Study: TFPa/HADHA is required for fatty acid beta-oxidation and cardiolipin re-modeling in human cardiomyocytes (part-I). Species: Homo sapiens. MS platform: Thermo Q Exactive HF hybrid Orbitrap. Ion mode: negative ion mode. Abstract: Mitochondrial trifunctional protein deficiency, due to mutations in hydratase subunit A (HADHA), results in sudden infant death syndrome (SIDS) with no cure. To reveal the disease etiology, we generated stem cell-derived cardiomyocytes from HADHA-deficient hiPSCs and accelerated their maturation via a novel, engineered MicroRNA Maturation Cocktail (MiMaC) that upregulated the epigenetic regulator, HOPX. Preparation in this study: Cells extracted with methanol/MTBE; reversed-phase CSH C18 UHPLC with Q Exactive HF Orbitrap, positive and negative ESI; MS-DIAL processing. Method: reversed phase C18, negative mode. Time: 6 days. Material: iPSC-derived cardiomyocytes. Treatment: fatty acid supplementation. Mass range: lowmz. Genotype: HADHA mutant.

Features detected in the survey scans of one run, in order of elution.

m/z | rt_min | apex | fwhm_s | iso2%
116.927 | 5.59 | 2.0e5 | 8 | -
185.635 | 5.59 | 2.0e5 | 5 | -
393.284 | 5.59 | 1.9e5 | 5 | -
842.466 | 5.59 | 1.7e5 | 4 | -
766.145 | 5.59 | 1.5e5 | 3 | -
325.184 | 5.60 | 2.6e5 | 8 | -
115.029 | 5.60 | 1.4e5 | 3 | -
212.134 | 5.61 | 6.9e5 | 5 | -
135.035 | 5.61 | 1.8e5 | 25 | -
212.017 | 5.61 | 8.3e5 | 20 | -
215.899 | 5.61 | 1.5e5 | 8 | -
795.565 | 5.61 | 1.4e5 | 2 | -
762.569 | 5.62 | 2.4e5 | 3 | -
114.935 | 5.62 | 1.8e5 | 2 | -
810.529 | 5.62 | 1.3e5 | 5 | -
202.987 | 5.62 | 1.2e5 | 5 | -
212.015 | 5.64 | 5.1e5 | 2 | -
132.019 | 5.64 | 4.8e5 | 164 | -
367.244 | 5.64 | 3.4e5 | 8 | -
824.544 | 5.64 | 2.9e5 | 3 | -
780.556 | 5.64 | 2.6e5 | 4 | -
136.891 | 5.64 | 1.6e5 | 7 | -
171.102 | 5.64 | 1.5e5 | 6 | -
473.282 | 5.64 | 1.3e5 | 3 | -
369.241 | 5.64 | 1.3e5 | 6 | -
159.975 | 5.64 | 2.4e5 | 10 | -
806.592 | 5.64 | 2.1e5 | 3 | -
698.513 | 5.64 | 1.6e5 | 3 | -
743.140 | 5.65 | 4.2e5 | 4 | 58
493.360 | 5.65 | 1.8e5 | 5 | -
788.583 | 5.66 | 6.1e5 | 4 | -
139.006 | 5.66 | 2.3e5 | 2 | -
234.975 | 5.66 | 2.1e5 | 13 | -
212.086 | 5.67 | 1.0e6 | 60 | -
211.229 | 5.68 | 2.2e5 | 3 | -
212.925 | 5.68 | 2.0e5 | 4 | -
854.628 | 5.69 | 3.2e5 | 6 | -
164.046 | 5.69 | 1.9e5 | 14 | -
806.532 | 5.69 | 1.3e5 | 4 | -
852.613 | 5.70 | 6.8e5 | 4 | -
148.885 | 5.70 | 6.5e5 | 4 | -
764.583 | 5.70 | 5.7e5 | 4 | -
145.382 | 5.70 | 4.1e5 | 4 | -
148.889 | 5.70 | 3.4e5 | 4 | -
149.136 | 5.70 | 2.7e5 | 4 | -
145.385 | 5.70 | 2.4e5 | 4 | -
187.636 | 5.70 | 2.2e5 | 8 | -
595.284 | 5.70 | 2.1e5 | 2 | -
931.920 | 5.70 | 1.7e5 | 3 | -
441.395 | 5.70 | 1.7e5 | 4 | -
621.539 | 5.70 | 1.7e5 | 4 | -
215.897 | 5.70 | 1.6e5 | 4 | -
145.633 | 5.70 | 1.6e5 | 3 | -
581.278 | 5.70 | 1.5e5 | 2 | -
181.133 | 5.70 | 1.4e5 | 5 | -
149.140 | 5.70 | 1.4e5 | 4 | -
339.233 | 5.70 | 1.3e5 | 5 | -
212.928 | 5.71 | 1.9e5 | 4 | -
212.059 | 5.71 | 3.9e5 | 13 | -
585.530 | 5.71 | 1.6e5 | 3 | -
832.608 | 5.72 | 5.6e5 | 4 | -
620.537 | 5.72 | 4.7e5 | 3 | -
853.617 | 5.72 | 3.2e5 | 4 | -
212.014 | 5.72 | 2.9e5 | 2 | -
765.586 | 5.72 | 2.2e5 | 3 | -
838.598 | 5.72 | 2.2e5 | 2 | -
403.306 | 5.72 | 1.7e5 | 4 | -
636.533 | 5.72 | 1.5e5 | 4 | -
187.641 | 5.72 | 1.3e5 | 8 | -
832.549 | 5.73 | 2.4e5 | 9 | -
754.541 | 5.73 | 2.2e5 | 3 | -
815.601 | 5.73 | 1.5e5 | 4 | -
856.608 | 5.74 | 8.8e5 | 5 | 16
828.614 | 5.74 | 7.3e5 | 6 | -
212.052 | 5.74 | 1.7e5 | 5 | -
778.566 | 5.75 | 4.9e5 | 5 | -
212.056 | 5.75 | 2.3e5 | 19 | -
814.599 | 5.75 | 2.2e5 | 5 | -
148.051 | 5.75 | 1.4e5 | 7 | -
253.217 | 5.75 | 1.4e5 | 2 | -
833.552 | 5.75 | 1.3e5 | 9 | -
114.935 | 5.76 | 2.0e5 | 14 | -
112.984 | 5.76 | 1.6e5 | 5 | -
202.987 | 5.78 | 1.6e5 | 8 | -
159.066 | 5.78 | 1.6e5 | 7 | -
780.567 | 5.78 | 1.3e5 | 4 | -
212.128 | 5.79 | 6.9e5 | 6 | -
367.244 | 5.79 | 2.5e5 | 5 | -
605.479 | 5.79 | 1.2e5 | 3 | -
896.640 | 5.80 | 8.0e5 | 3 | 14
882.624 | 5.80 | 3.4e5 | 3 | -
635.537 | 5.80 | 2.6e5 | 5 | -
119.024 | 5.80 | 2.5e5 | 16 | -
493.359 | 5.80 | 1.9e5 | 5 | -
552.527 | 5.80 | 1.4e5 | 5 | -
711.507 | 5.80 | 5.6e5 | 5 | -
584.526 | 5.80 | 5.4e5 | 4 | -
792.556 | 5.80 | 5.4e5 | 5 | -
854.629 | 5.80 | 5.1e5 | 5 | -
782.533 | 5.80 | 3.8e5 | 4 | -
830.629 | 5.80 | 3.7e5 | 5 | -
212.927 | 5.80 | 2.0e5 | 5 | -
211.227 | 5.80 | 2.0e5 | 5 | -
651.533 | 5.80 | 2.0e5 | 2 | -
607.542 | 5.80 | 1.7e5 | 4 | -
840.615 | 5.80 | 1.5e5 | 3 | -
146.024 | 5.80 | 1.5e5 | 5 | -
816.615 | 5.80 | 1.3e5 | 3 | -
212.101 | 5.81 | 1.7e5 | 4 | -
599.542 | 5.83 | 3.4e5 | 4 | -
585.530 | 5.83 | 2.7e5 | 4 | -
152.635 | 5.83 | 2.7e5 | 5 | -
855.633 | 5.83 | 2.2e5 | 4 | -
712.509 | 5.83 | 2.2e5 | 4 | -
768.519 | 5.83 | 2.1e5 | 5 | -
149.131 | 5.83 | 2.1e5 | 5 | -
142.040 | 5.83 | 1.8e5 | 6 | -
149.135 | 5.83 | 1.2e5 | 4 | -
831.632 | 5.83 | 2.4e5 | 4 | -
601.517 | 5.83 | 1.7e5 | 3 | -
690.536 | 5.83 | 1.4e5 | 2 | -
175.132 | 5.85 | 2.7e5 | 5 | -
175.137 | 5.85 | 1.6e5 | 5 | -
743.140 | 5.85 | 1.4e5 | 3 | -
175.383 | 5.85 | 1.2e5 | 4 | -
800.456 | 5.86 | 2.5e5 | 5 | -
833.552 | 5.86 | 2.4e5 | 4 | -
730.540 | 5.86 | 2.0e5 | 4 | -
156.980 | 5.86 | 1.2e5 | 3 | -
115.919 | 5.86 | 4.5e5 | 9 | -
339.200 | 5.86 | 1.4e5 | 3 | -
187.636 | 5.87 | 7.9e5 | 3 | -
850.471 | 5.87 | 5.9e5 | 3 | -
394.263 | 5.87 | 5.5e5 | 4 | -
738.546 | 5.87 | 5.2e5 | 5 | -
325.184 | 5.87 | 4.0e5 | 4 | -
187.642 | 5.87 | 3.9e5 | 4 | -
139.006 | 5.87 | 3.8e5 | 5 | -
134.893 | 5.87 | 3.8e5 | 5 | -
159.975 | 5.87 | 3.7e5 | 5 | -
367.244 | 5.87 | 3.6e5 | 7 | -
187.887 | 5.87 | 3.4e5 | 4 | -
101.932 | 5.87 | 2.8e5 | 7 | -
116.927 | 5.87 | 2.7e5 | 5 | -
813.541 | 5.87 | 2.7e5 | 3 | -
311.169 | 5.87 | 2.3e5 | 6 | -
676.529 | 5.87 | 2.2e5 | 2 | -
187.892 | 5.87 | 2.0e5 | 3 | -
304.248 | 5.87 | 1.8e5 | 5 | -
108.019 | 5.87 | 1.3e5 | 4 | -
832.549 | 5.88 | 4.9e5 | 4 | -
935.596 | 5.88 | 2.1e5 | 3 | -
818.533 | 5.88 | 1.7e5 | 6 | -
765.565 | 5.88 | 1.4e5 | 6 | -
211.230 | 5.90 | 1.4e5 | 5 | -
764.561 | 5.91 | 3.2e5 | 5 | -
230.049 | 5.91 | 2.6e5 | 20 | -
181.636 | 5.91 | 1.6e5 | 6 | -
856.608 | 5.92 | 6.8e5 | 5 | 18
208.354 | 5.92 | 1.5e5 | 4 | -
803.630 | 5.92 | 7.2e5 | 5 | -
896.640 | 5.92 | 4.0e5 | 5 | -
843.661 | 5.93 | 5.8e5 | 4 | -
829.646 | 5.93 | 1.4e5 | 3 | -
612.532 | 5.94 | 4.4e5 | 4 | -
808.550 | 5.94 | 1.4e5 | 5 | -
549.537 | 5.94 | 1.3e5 | 3 | -
802.576 | 5.94 | 1.2e5 | 3 | -
585.514 | 5.95 | 2.8e5 | 4 | -
902.612 | 5.95 | 2.1e5 | 3 | -
888.597 | 5.95 | 2.0e5 | 4 | -
345.137 | 5.95 | 1.5e5 | 7 | -
704.551 | 5.95 | 1.5e5 | 3 | -
420.323 | 5.95 | 1.4e5 | 2 | -
709.521 | 5.95 | 1.3e5 | 2 | -
215.900 | 5.95 | 1.3e5 | 3 | -
331.267 | 5.96 | 1.6e5 | 6 | -
141.000 | 5.96 | 5.5e5 | 50 | -
142.040 | 5.96 | 1.8e5 | 7 | -
212.059 | 5.97 | 4.3e5 | 93 | -
212.097 | 5.97 | 1.5e5 | 4 | -
212.049 | 5.97 | 1.3e5 | 5 | -
823.583 | 5.98 | 1.4e5 | 5 | -
854.629 | 5.99 | 3.4e5 | 4 | -
779.579 | 5.99 | 3.1e5 | 4 | -
855.664 | 5.99 | 2.4e5 | 4 | -
765.564 | 5.99 | 1.8e5 | 3 | -
112.984 | 5.99 | 1.5e5 | 5 | -
211.227 | 5.99 | 2.2e5 | 4 | -
202.987 | 5.99 | 1.6e5 | 7 | -
304.244 | 5.99 | 1.5e5 | 7 | -
212.015 | 6.01 | 6.5e5 | 6 | -
286.112 | 6.01 | 2.2e5 | 10 | -
434.338 | 6.01 | 1.7e5 | 12 | -
212.129 | 6.02 | 8.9e5 | 3 | -
214.080 | 6.02 | 6.7e5 | 12 | -
738.546 | 6.02 | 5.8e5 | 4 | -
764.561 | 6.02 | 3.6e5 | 8 | -
298.130 | 6.02 | 3.4e5 | 46 | -
577.415 | 6.02 | 3.2e5 | 8 | -
359.153 | 6.02 | 2.7e5 | 28 | -
928.628 | 6.02 | 2.7e5 | 4 | -
599.489 | 6.02 | 2.5e5 | 3 | -
493.359 | 6.02 | 2.4e5 | 4 | -
914.611 | 6.02 | 2.1e5 | 5 | -
822.579 | 6.02 | 1.8e5 | 8 | -
672.417 | 6.02 | 1.4e5 | 3 | -
620.464 | 6.02 | 1.3e5 | 5 | -
850.637 | 6.02 | 1.2e5 | 3 | -
508.376 | 6.02 | 1.2e5 | 2 | -
135.035 | 6.02 | 1.6e5 | 14 | -
389.291 | 6.02 | 1.2e5 | 2 | -
606.547 | 6.03 | 1.7e5 | 3 | -
819.641 | 6.03 | 1.4e5 | 2 | -
465.326 | 6.03 | 1.3e5 | 7 | -
383.175 | 6.04 | 2.1e5 | 9 | -
549.537 | 6.04 | 2.0e5 | 4 | -
211.656 | 6.04 | 1.8e5 | 5 | -
192.390 | 6.04 | 1.8e5 | 5 | -
612.533 | 6.04 | 5.2e5 | 5 | -
849.635 | 6.04 | 5.2e5 | 5 | -
192.139 | 6.04 | 3.7e5 | 5 | -
585.514 | 6.04 | 3.3e5 | 5 | 43
192.144 | 6.04 | 2.0e5 | 4 | -
215.899 | 6.04 | 1.7e5 | 9 | -
835.618 | 6.04 | 1.2e5 | 7 | -
714.545 | 6.05 | 4.3e5 | 5 | -
619.462 | 6.05 | 2.5e5 | 9 | -
304.250 | 6.05 | 1.3e5 | 4 | -
212.133 | 6.06 | 7.7e5 | 6 | -
1099.274 | 6.06 | 4.9e5 | 4 | 105
836.544 | 6.06 | 2.0e5 | 4 | -
314.078 | 6.07 | 9.2e5 | 3 | -
166.039 | 6.07 | 6.9e5 | 3 | -
315.075 | 6.07 | 6.3e5 | 3 | -
224.027 | 6.07 | 4.8e5 | 3 | -
297.047 | 6.07 | 4.5e5 | 3 | -
225.025 | 6.07 | 3.6e5 | 3 | -
225.062 | 6.07 | 3.1e5 | 3 | -
850.560 | 6.07 | 3.0e5 | 6 | -
100.932 | 6.08 | 7.3e5 | 7 | -
149.008 | 6.08 | 6.6e5 | 3 | -
256.083 | 6.08 | 1.6e5 | 2 | -
212.100 | 6.08 | 1.2e5 | 3 | -
212.019 | 6.09 | 8.4e5 | 8 | -
212.927 | 6.09 | 2.0e5 | 5 | -
208.351 | 6.10 | 1.6e5 | 4 | -
661.506 | 6.11 | 7.1e5 | 4 | 16
776.561 | 6.11 | 6.4e5 | 4 | -
856.644 | 6.11 | 4.3e5 | 4 | -
858.623 | 6.11 | 4.0e5 | 6 | -
302.089 | 6.11 | 3.6e5 | 21 | -
800.544 | 6.11 | 3.3e5 | 3 | -
582.548 | 6.11 | 1.6e5 | 4 | -
786.529 | 6.11 | 1.5e5 | 2 | -
568.531 | 6.12 | 2.1e5 | 3 | -
212.097 | 6.12 | 1.8e5 | 13 | -
146.965 | 6.12 | 1.5e5 | 3 | -
403.306 | 6.12 | 1.4e5 | 4 | -
212.056 | 6.12 | 2.6e5 | 4 | -
625.506 | 6.14 | 3.6e5 | 9 | -
834.565 | 6.14 | 3.3e5 | 7 | -
820.549 | 6.14 | 1.8e5 | 2 | -
724.520 | 6.15 | 1.0e6 | 3 | 13
687.521 | 6.15 | 7.9e5 | 4 | 14
134.893 | 6.15 | 4.6e5 | 3 | -
227.201 | 6.15 | 3.2e5 | 29 | -
156.139 | 6.15 | 2.7e5 | 3 | -
152.635 | 6.15 | 2.0e5 | 3 | -
188.140 | 6.15 | 1.9e5 | 6 | -
649.553 | 6.15 | 1.8e5 | 3 | -
473.283 | 6.15 | 1.7e5 | 10 | -
156.143 | 6.15 | 1.4e5 | 3 | -
813.547 | 6.15 | 1.4e5 | 3 | -
133.040 | 6.15 | 1.2e5 | 14 | -
136.891 | 6.15 | 1.2e5 | 4 | -
715.548 | 6.15 | 1.8e5 | 3 | -
208.354 | 6.16 | 1.7e5 | 5 | -
304.249 | 6.16 | 1.4e5 | 6 | -
141.000 | 6.17 | 6.1e5 | 37 | -
611.489 | 6.18 | 1.4e5 | 7 | -
325.184 | 6.18 | 2.9e5 | 6 | -
186.139 | 6.18 | 2.4e5 | 6 | -
114.935 | 6.18 | 1.8e5 | 15 | -
186.144 | 6.19 | 1.6e5 | 5 | -
713.537 | 6.19 | 1.4e5 | 2 | -
215.895 | 6.19 | 1.3e5 | 3 | -
344.135 | 6.20 | 9.0e5 | 36 | -
826.559 | 6.20 | 4.4e5 | 7 | -
507.375 | 6.20 | 3.0e5 | 37 | -
294.179 | 6.20 | 1.9e5 | 5 | -
420.323 | 6.20 | 1.6e5 | 3 | -
255.073 | 6.20 | 1.6e5 | 10 | -
405.304 | 6.20 | 1.4e5 | 5 | -
697.437 | 6.20 | 1.3e5 | 4 | -
105.045 | 6.20 | 1.3e5 | 6 | -
212.017 | 6.21 | 8.5e5 | 7 | -
782.571 | 6.21 | 4.7e5 | 4 | -
844.608 | 6.21 | 2.1e5 | 9 | -
118.003 | 6.21 | 1.9e5 | 12 | -
493.358 | 6.21 | 1.9e5 | 11 | -
272.096 | 6.21 | 1.8e5 | 11 | -
211.230 | 6.21 | 1.7e5 | 4 | -
212.924 | 6.21 | 1.6e5 | 5 | -
605.447 | 6.21 | 1.5e5 | 3 | -
155.070 | 6.21 | 1.4e5 | 19 | -
563.399 | 6.21 | 1.2e5 | 4 | -
492.362 | 6.22 | 9.2e5 | 20 | -
820.588 | 6.22 | 2.7e5 | 4 | -
812.544 | 6.22 | 2.3e5 | 7 | -
637.506 | 6.22 | 6.9e5 | 5 | 8
120.055 | 6.22 | 4.4e5 | 52 | -
134.035 | 6.22 | 2.4e5 | 12 | -
394.263 | 6.23 | 5.7e5 | 9 | -
115.919 | 6.23 | 5.3e5 | 15 | -
857.677 | 6.23 | 2.5e5 | 4 | -
898.656 | 6.23 | 1.9e5 | 5 | -
790.598 | 6.23 | 1.2e5 | 3 | -
135.035 | 6.24 | 1.6e5 | 11 | -
114.935 | 6.25 | 1.9e5 | 3 | -
198.059 | 6.25 | 1.6e5 | 18 | -
215.899 | 6.25 | 1.5e5 | 4 | -
843.662 | 6.25 | 1.2e5 | 2 | -
636.558 | 6.25 | 4.0e5 | 4 | -
109.039 | 6.25 | 3.8e5 | 77 | -
121.040 | 6.25 | 2.0e5 | 12 | -
178.061 | 6.25 | 1.7e5 | 10 | -
171.066 | 6.25 | 1.5e5 | 8 | -
212.101 | 6.25 | 1.2e5 | 6 | -
367.244 | 6.26 | 9.8e5 | 8 | -
889.703 | 6.26 | 5.4e5 | 4 | 18
650.574 | 6.26 | 3.9e5 | 5 | -
139.006 | 6.26 | 3.8e5 | 17 | -
653.550 | 6.26 | 3.5e5 | 4 | -
116.927 | 6.26 | 3.5e5 | 5 | -
626.527 | 6.26 | 3.1e5 | 3 | -
101.933 | 6.26 | 2.6e5 | 11 | -
804.616 | 6.26 | 2.4e5 | 3 | -
875.688 | 6.26 | 2.2e5 | 3 | -
493.363 | 6.26 | 1.8e5 | 3 | -
508.350 | 6.26 | 1.4e5 | 2 | -
836.537 | 6.26 | 1.2e5 | 9 | -
108.019 | 6.26 | 1.2e5 | 5 | -
146.965 | 6.27 | 4.6e5 | 4 | -
852.576 | 6.27 | 1.4e5 | 3 | -
755.579 | 6.27 | 6.5e5 | 5 | -
212.093 | 6.27 | 2.8e5 | 39 | -
148.051 | 6.27 | 1.7e5 | 14 | -
750.541 | 6.27 | 1.4e5 | 3 | -
794.572 | 6.28 | 6.3e5 | 4 | -
369.241 | 6.28 | 3.0e5 | 8 | -
331.267 | 6.28 | 2.5e5 | 10 | -
188.971 | 6.28 | 1.3e5 | 5 | -
212.020 | 6.29 | 7.1e5 | 10 | -
663.522 | 6.29 | 4.7e5 | 4 | 9
856.645 | 6.29 | 1.6e5 | 4 | -
677.537 | 6.30 | 7.1e5 | 4 | -
830.630 | 6.30 | 3.8e5 | 5 | -
860.580 | 6.30 | 3.0e5 | 9 | -
345.138 | 6.30 | 1.9e5 | 17 | -
212.132 | 6.31 | 8.1e5 | 7 | -
816.614 | 6.31 | 1.8e5 | 5 | -
846.564 | 6.31 | 1.7e5 | 5 | -
134.893 | 6.32 | 2.1e5 | 5 | -
208.351 | 6.33 | 1.7e5 | 4 | -
214.080 | 6.34 | 6.2e5 | 150 | -
188.140 | 6.34 | 1.4e5 | 4 | -
834.565 | 6.35 | 5.3e5 | 6 | -
820.549 | 6.35 | 3.0e5 | 5 | -
792.614 | 6.36 | 4.0e5 | 4 | -
837.540 | 6.36 | 1.6e5 | 6 | -
804.593 | 6.36 | 1.5e5 | 5 | -
652.565 | 6.36 | 1.3e5 | 4 | -
806.630 | 6.37 | 1.0e6 | 5 | 24
899.659 | 6.37 | 5.0e5 | 4 | -
664.564 | 6.37 | 2.7e5 | 4 | -
629.557 | 6.37 | 2.2e5 | 5 | -
885.644 | 6.37 | 2.2e5 | 4 | -
721.542 | 6.37 | 2.2e5 | 5 | -
304.243 | 6.37 | 2.0e5 | 6 | -
703.568 | 6.37 | 1.7e5 | 2 | -
152.389 | 6.37 | 7.8e5 | 5 | -
155.893 | 6.37 | 7.8e5 | 5 | -
152.393 | 6.37 | 4.1e5 | 5 | -
156.144 | 6.37 | 3.2e5 | 5 | -
152.640 | 6.37 | 3.2e5 | 5 | -
152.644 | 6.37 | 1.9e5 | 5 | -
1192.795 | 6.37 | 1.7e5 | 2 | -
633.571 | 6.37 | 1.6e5 | 4 | -
606.560 | 6.37 | 1.3e5 | 3 | -
212.133 | 6.38 | 8.3e5 | 2 | -
304.248 | 6.38 | 1.8e5 | 6 | -
208.353 | 6.38 | 1.6e5 | 3 | -
127.000 | 6.39 | 1.0e6 | 12 | -
648.568 | 6.39 | 7.6e5 | 5 | -
766.577 | 6.39 | 3.1e5 | 5 | -
123.055 | 6.39 | 1.5e5 | 6 | -
529.463 | 6.40 | 1.0e6 | 4 | -
898.656 | 6.40 | 8.0e5 | 5 | -
884.640 | 6.40 | 4.0e5 | 5 | -
